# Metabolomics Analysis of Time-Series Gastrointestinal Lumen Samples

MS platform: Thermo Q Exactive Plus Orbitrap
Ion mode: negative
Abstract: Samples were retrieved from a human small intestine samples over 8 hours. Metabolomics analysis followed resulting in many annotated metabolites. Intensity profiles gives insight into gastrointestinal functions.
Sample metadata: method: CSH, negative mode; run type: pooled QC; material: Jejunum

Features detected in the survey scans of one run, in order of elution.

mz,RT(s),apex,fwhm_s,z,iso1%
792.5741,331,3.7e5,5,1,52
673.5031,331,2.3e5,4,1,63
561.4505,331,1.7e5,2,-,-
118.3494,331,1.0e6,4,-,-
536.3944,331,8.9e5,4,1,32
118.3521,331,5.3e5,4,-,-
118.6002,331,3.4e5,4,-,-
431.3880,331,3.2e5,3,-,-
396.9294,331,2.0e5,16,-,-
118.6029,331,1.8e5,4,-,-
127.3437,331,1.7e5,3,-,-
474.5896,332,2.0e5,3,-,-
547.3980,332,1.6e5,4,-,-
304.2091,333,3.7e5,6,-,-
445.3526,333,2.4e5,6,-,-
1211.7500,333,1.8e5,4,-,-
892.6170,334,8.7e5,5,1,50
137.0259,334,2.5e5,6,-,-
198.0580,334,2.4e5,3,-,-
439.2824,334,2.4e5,7,-,-
212.9258,334,2.2e5,5,-,-
409.2435,334,1.5e5,8,-,-
294.1784,334,1.4e5,3,-,-
114.9347,334,1.4e5,8,-,-
157.0855,334,1.7e5,2,-,-
359.1521,334,1.2e5,6,-,-
215.0086,335,1.4e5,11,-,-
982.5958,335,2.1e5,4,1,63
163.1114,335,2.0e5,8,-,-
226.0897,335,1.4e5,5,-,-
218.9623,335,1.3e5,4,-,-
900.5933,336,7.1e5,4,1,41
804.5744,336,5.9e5,5,1,43
293.1748,336,5.1e5,6,-,-
212.0926,336,4.1e5,11,-,-
232.9782,336,2.8e5,17,-,-
508.3479,336,2.6e5,9,-,-
155.9454,336,2.5e5,7,-,-
370.2426,336,2.1e5,3,-,-
886.5773,336,2.1e5,4,1,61
344.1345,336,2.1e5,5,-,-
332.2696,336,1.8e5,2,-,-
405.2664,336,1.5e5,2,-,-
794.5452,336,1.3e5,2,-,-
256.0820,336,1.3e5,6,-,-
403.3054,336,1.2e5,4,-,-
174.9523,336,9.6e5,52,-,-
262.0201,336,3.0e5,15,-,-
287.9933,336,1.4e5,5,-,-
297.1520,336,1.2e5,3,-,-
145.0855,336,1.1e5,4,-,-
156.9420,336,2.7e5,16,-,-
148.1116,336,1.5e5,7,-,-
602.5042,336,1.2e5,3,-,-
173.9561,337,3.6e5,18,-,-
597.4723,337,2.3e5,2,-,-
220.0190,337,2.2e5,5,-,-
118.0282,337,1.7e5,5,-,-
383.1735,337,1.3e5,5,-,-
470.2671,337,1.3e5,3,-,-
265.1470,337,1.2e5,4,-,-
201.0242,337,1.2e5,4,-,-
212.1269,337,8.7e5,4,-,-
234.9197,337,3.2e5,28,-,-
213.0214,337,1.5e5,6,-,-
573.4283,337,1.2e5,2,-,-
159.1012,337,1.2e5,5,-,-
264.0156,337,1.2e5,8,-,-
186.1124,337,1.2e5,5,-,-
445.2201,338,3.9e5,25,1,38
210.9303,338,3.8e5,28,-,-
175.9517,338,1.3e5,2,-,-
334.1055,338,1.2e5,4,-,-
924.6437,338,3.4e5,5,1,51
212.0517,338,2.2e5,30,-,-
297.9965,338,1.8e5,2,-,-
230.0479,338,1.5e5,9,-,-
304.2073,338,1.4e5,4,-,-
176.9479,339,3.4e5,24,-,-
868.6055,339,2.5e5,5,1,70
777.5625,339,2.0e5,4,-,-
212.9261,340,2.6e5,6,-,-
599.4992,340,7.3e5,4,1,44
561.4873,340,3.3e5,6,1,45
876.6222,340,2.7e5,3,1,58
211.2265,340,2.3e5,4,-,-
582.5089,340,3.6e5,4,1,31
536.5029,340,3.0e5,4,1,35
236.9704,340,1.5e5,6,-,-
135.0344,341,2.1e5,4,-,-
212.0144,342,9.1e5,2,-,-
126.9997,342,8.3e5,9,-,-
336.9089,342,1.4e5,2,-,-
292.9450,343,1.4e5,10,-,-
846.6129,344,2.1e5,3,-,-
220.0190,344,1.4e5,4,-,-
212.1269,344,8.8e5,4,-,-
214.0651,344,1.6e5,6,-,-
844.6057,345,1.1e6,5,1,52
394.2617,345,2.3e5,14,-,-
370.2428,345,1.4e5,5,-,-
926.6095,345,1.2e5,4,-,-
623.4880,345,1.7e5,4,-,-
211.2262,346,1.9e5,2,-,-
598.4958,347,6.9e5,5,1,41
622.5401,347,2.2e5,4,1,48
625.5151,347,1.3e5,4,-,-
336.9633,348,1.7e5,2,-,-
288.9078,348,2.6e5,25,-,-
496.8892,348,1.4e5,2,-,-
804.5752,349,1.4e5,5,1,34
626.3360,349,2.4e5,3,1,25
649.5031,350,2.4e5,3,1,64
292.8905,350,2.3e5,24,-,-
625.4587,350,1.7e5,2,-,-
157.1219,351,3.6e5,12,-,-
126.9996,351,8.8e5,3,-,-
414.8859,351,1.3e5,4,-,-
116.9709,352,1.6e5,2,-,-
381.0083,352,1.3e5,3,-,-
561.4873,352,4.3e5,6,1,40
507.3736,353,1.5e5,2,-,-
373.0093,353,2.1e5,15,-,-
297.9966,354,1.6e5,7,-,-
330.9990,354,1.1e5,10,-,-
574.4959,354,5.2e5,4,1,35
598.5401,354,2.0e5,3,-,-
601.5150,354,1.2e5,3,-,-
121.0279,355,1.5e5,1,-,-
870.6217,355,1.3e5,4,-,-
571.4961,355,3.2e5,4,1,46
595.5407,355,1.7e5,4,-,-
477.3913,355,1.6e5,4,-,-
491.3765,355,1.5e5,4,-,-
598.5150,355,1.2e5,2,-,-
370.8674,355,1.2e5,3,-,-
576.4934,355,1.6e5,3,-,-
212.1336,356,8.6e5,2,-,-
826.6321,356,1.5e5,3,-,-
890.6384,357,3.3e5,4,1,52
212.0484,357,1.8e5,3,-,-
148.1116,357,1.3e5,7,-,-
440.9477,357,1.1e5,11,-,-
649.5034,357,1.6e5,4,-,-
279.2319,358,2.1e5,8,-,-
651.4748,358,6.4e5,4,1,49
213.1328,358,1.5e5,5,-,-
139.0055,359,3.6e5,15,-,-
135.0343,360,2.4e5,26,-,-
284.2668,360,1.6e5,7,-,-
383.1735,360,1.2e5,7,-,-
661.5036,360,3.5e5,6,-,-
624.5191,360,3.0e5,4,1,44
298.1289,360,2.7e5,5,-,-
711.5047,360,2.5e5,5,1,22
605.4775,360,1.7e5,5,-,-
212.0549,361,4.2e5,5,-,-
419.3186,361,2.8e5,7,-,-
465.4662,361,2.4e5,15,-,-
146.6238,361,2.2e5,5,-,-
577.4127,361,2.0e5,4,1,29
344.1344,361,1.9e5,6,-,-
635.5342,361,1.5e5,4,-,-
344.9292,361,1.5e5,5,-,-
692.5429,361,1.5e5,4,-,-
910.0084,361,1.3e5,5,-,-
593.5247,361,5.1e5,4,1,35
449.3112,361,3.9e5,6,1,39
830.6345,361,3.3e5,5,1,50
465.3251,361,1.7e5,4,-,-
152.6387,361,1.7e5,4,-,-
491.3579,362,8.8e5,6,1,38
464.3290,362,5.1e5,6,-,-
710.5020,362,4.1e5,5,-,-
152.6348,362,3.5e5,4,-,-
393.2942,362,2.6e5,2,-,-
770.6133,362,2.4e5,4,1,59
662.5065,362,1.9e5,2,-,-
533.4045,362,1.4e5,3,-,-
507.3732,362,2.8e5,8,-,-
634.5510,362,2.7e5,4,-,-
146.6273,362,1.1e5,5,-,-
359.1524,362,1.1e5,8,-,-
378.2749,362,3.7e5,7,-,-
212.0959,362,2.5e5,6,-,-
316.1031,363,1.8e5,8,-,-
171.1376,363,1.6e5,7,-,-
910.5093,363,1.4e5,5,-,-
114.9346,363,1.4e5,3,-,-
403.3054,363,1.4e5,4,-,-
126.9997,364,9.7e5,13,-,-
508.3481,364,1.7e5,5,-,-
213.1344,364,1.5e5,9,-,-
212.1027,364,1.2e5,5,-,-
292.8905,365,2.5e5,30,-,-
212.0994,365,1.3e5,4,-,-
806.5902,365,3.1e5,3,1,32
501.4301,367,2.8e5,4,-,-
212.1274,367,9.9e5,2,-,-
920.6478,367,1.5e5,4,1,35
